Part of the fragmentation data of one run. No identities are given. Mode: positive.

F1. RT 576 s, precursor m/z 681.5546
(337.1065,0.23)
(357.2820,0.05)
(365.0859,0.06)
(365.1327,0.36)
(366.1406,0.08)
(367.1451,0.07)
(679.4357,0.05)
(679.5214,0.12)
(679.5654,0.05)
(681.5574,1.00)

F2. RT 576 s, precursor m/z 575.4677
(262.1201,0.16)
(291.1775,0.20)
(292.1930,0.18)
(293.2073,0.33)
(308.2169,0.21)
(309.2204,0.28)
(319.2227,0.30)
(320.2228,0.19)
(573.4501,0.27)
(575.4643,1.00)

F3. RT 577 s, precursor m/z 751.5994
(213.1110,0.08)
(263.2256,0.05)
(469.3080,0.06)
(475.3381,0.08)
(493.3463,0.15)
(494.3498,0.05)
(535.4411,0.06)
(732.6130,0.05)
(749.5848,0.10)
(751.6011,1.00)

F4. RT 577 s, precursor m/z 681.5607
(148.0412,0.03)
(194.1923,0.04)
(227.1246,0.04)
(337.1022,0.29)
(365.1367,0.38)
(366.1303,0.14)
(367.1457,0.04)
(679.4097,0.05)
(679.5458,0.27)
(681.5572,1.00)

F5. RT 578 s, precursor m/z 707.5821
(175.1444,0.12)
(234.2249,0.10)
(365.1350,1.00)
(366.1349,0.19)
(436.2826,0.10)
(453.3776,0.13)
(656.6382,0.10)
(705.4537,0.13)
(705.5307,0.12)
(705.5768,0.24)

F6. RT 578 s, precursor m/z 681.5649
(95.0853,0.05)
(337.1082,0.16)
(338.0802,0.06)
(338.1081,0.05)
(365.1371,0.23)
(366.1336,0.09)
(366.1595,0.06)
(679.4987,0.04)
(679.5354,0.07)
(681.5625,1.00)

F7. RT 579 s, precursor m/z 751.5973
(95.0845,0.05)
(118.0856,0.06)
(122.1003,0.05)
(170.1563,0.06)
(295.2218,0.05)
(469.3399,0.06)
(493.3484,0.07)
(543.3441,0.05)
(731.5867,0.06)
(751.6063,1.00)

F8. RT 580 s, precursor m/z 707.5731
(121.0970,0.08)
(165.1695,0.07)
(291.2193,0.08)
(365.1293,0.38)
(366.1334,0.20)
(704.6552,0.08)
(705.4301,0.08)
(705.4803,0.13)
(705.5956,0.10)
(707.5812,1.00)

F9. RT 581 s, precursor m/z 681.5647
(337.1029,0.13)
(338.1080,0.03)
(365.0749,0.04)
(365.1354,0.26)
(366.1381,0.09)
(367.0938,0.02)
(422.2888,0.02)
(679.5427,0.04)
(679.5692,0.03)
(681.5617,1.00)

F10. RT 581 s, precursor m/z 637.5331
(121.1014,0.04)
(279.2289,0.07)
(298.2454,0.04)
(339.2860,0.08)
(353.2718,0.08)
(354.2672,0.06)
(617.5107,0.09)
(618.5027,0.04)
(635.5142,0.09)
(637.5340,1.00)

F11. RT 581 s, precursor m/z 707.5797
(88.0482,0.05)
(194.1366,0.06)
(283.2504,0.05)
(365.1404,0.46)
(366.1172,0.04)
(411.3595,0.05)
(454.2792,0.05)
(705.5474,0.09)
(705.6098,0.10)
(707.5760,1.00)

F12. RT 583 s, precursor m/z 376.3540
(208.1733,0.09)
(239.0924,0.07)
(376.3537,1.00)

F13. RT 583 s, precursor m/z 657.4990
(271.0545,0.12)
(283.2623,0.16)
(319.2185,0.20)
(337.2519,0.13)
(339.2841,0.14)
(375.2400,0.14)
(377.2594,0.13)
(655.3621,0.11)
(655.4860,0.11)
(657.4938,1.00)

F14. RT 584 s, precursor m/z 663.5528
(116.1258,0.08)
(251.0296,0.08)
(267.2306,0.07)
(283.2585,0.06)
(318.2219,0.06)
(467.2276,0.07)
(659.4240,0.06)
(660.5053,0.24)
(661.5190,0.17)
(663.5430,1.00)

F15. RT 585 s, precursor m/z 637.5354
(224.1486,0.04)
(265.2579,0.03)
(279.2321,0.07)
(337.2802,0.07)
(339.2959,0.04)
(340.2948,0.04)
(355.2809,0.10)
(618.4960,0.05)
(635.5421,0.04)
(637.5375,1.00)

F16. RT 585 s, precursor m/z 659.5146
(309.2803,0.05)
(365.0920,0.05)
(374.2603,0.06)
(377.2586,0.29)
(378.2682,0.11)
(623.4534,0.05)
(656.5259,0.06)
(657.3500,0.05)
(657.5061,0.28)
(659.5200,1.00)

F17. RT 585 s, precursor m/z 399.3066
(164.1551,0.84)
(174.9847,1.00)
(257.0985,0.57)
(397.3308,0.41)

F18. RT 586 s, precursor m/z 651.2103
(219.1988,0.06)
(262.2538,0.06)
(271.2171,0.07)
(297.2425,0.08)
(337.1033,1.00)
(338.1109,0.28)
(392.1990,0.07)
(394.2726,0.06)
(648.4077,0.07)
(649.5459,0.16)

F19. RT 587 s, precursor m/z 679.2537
(255.1178,0.05)
(283.2699,0.12)
(284.2541,0.05)
(337.1032,0.65)
(338.1031,0.15)
(365.0562,0.10)
(365.1354,1.00)
(366.1343,0.16)
(676.6146,0.07)
(677.5118,0.14)

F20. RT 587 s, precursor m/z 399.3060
(399.1465,0.12)
(399.3121,1.00)

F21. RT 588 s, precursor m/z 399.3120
(147.0139,1.00)
(362.8865,0.38)
(397.2015,0.87)
(397.3021,0.78)

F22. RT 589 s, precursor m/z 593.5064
(209.1736,0.13)
(265.0432,0.08)
(276.1914,0.10)
(284.0365,0.10)
(297.1351,0.09)
(329.3114,0.08)
(590.5157,0.08)
(591.4452,0.08)
(591.5001,0.12)
(593.5101,1.00)

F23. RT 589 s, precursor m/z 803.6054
(269.1636,0.10)
(505.3128,0.11)
(505.3820,0.11)
(523.3741,0.10)
(547.3354,0.16)
(788.6100,0.15)
(800.6129,0.10)
(801.4818,0.10)
(801.5858,0.80)
(803.6053,1.00)

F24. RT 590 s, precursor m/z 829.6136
(531.3511,0.05)
(545.3265,0.04)
(547.3661,0.04)
(549.8392,0.04)
(641.5017,0.05)
(826.5626,0.06)
(827.4740,0.06)
(827.5301,0.10)
(827.6062,0.32)
(829.6122,1.00)

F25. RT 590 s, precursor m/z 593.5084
(183.1379,0.05)
(238.2034,0.06)
(249.1337,0.07)
(279.2282,0.06)
(281.1396,0.06)
(312.2038,0.07)
(313.2786,0.08)
(415.3595,0.05)
(591.4956,0.06)
(593.5127,1.00)

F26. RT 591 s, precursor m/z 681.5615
(337.0605,0.06)
(337.1072,0.57)
(338.1068,0.14)
(344.2404,0.04)
(365.1353,1.00)
(366.1391,0.26)
(367.1516,0.04)
(403.2133,0.04)
(679.5551,0.04)
(681.5681,1.00)

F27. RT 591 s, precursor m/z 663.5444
(164.1171,0.59)
(253.2720,0.52)
(305.2500,0.36)
(309.2740,0.53)
(351.0929,0.34)
(365.0711,0.35)
(498.0131,0.39)
(615.4932,0.63)
(660.5278,1.00)
(661.5442,0.52)

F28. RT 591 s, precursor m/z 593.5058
(242.2147,0.06)
(243.2115,0.05)
(251.1296,0.04)
(301.1911,0.05)
(337.2846,0.04)
(343.2404,0.04)
(575.5519,0.04)
(590.4200,0.04)
(591.4753,0.11)
(593.5092,1.00)

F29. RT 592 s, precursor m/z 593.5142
(183.1459,0.06)
(271.1537,0.04)
(295.2592,0.04)
(297.2815,0.05)
(307.2670,0.06)
(399.2357,0.05)
(535.4783,0.05)
(591.4907,0.09)
(591.5327,0.11)
(593.5151,1.00)

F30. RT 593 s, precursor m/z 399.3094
(329.2191,1.00)
(337.0851,0.81)
(397.3188,0.65)

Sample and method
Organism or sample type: Homo sapiens
MS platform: maXis
Study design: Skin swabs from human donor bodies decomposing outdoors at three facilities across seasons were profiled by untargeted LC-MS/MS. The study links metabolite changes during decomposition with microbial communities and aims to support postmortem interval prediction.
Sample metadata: extract: 80% methanol; treatment: decomposition of donor body outdoors; method: reverse phase C18, positive ESI, maXis II; material: skin swab; clinical group: deceased
Title: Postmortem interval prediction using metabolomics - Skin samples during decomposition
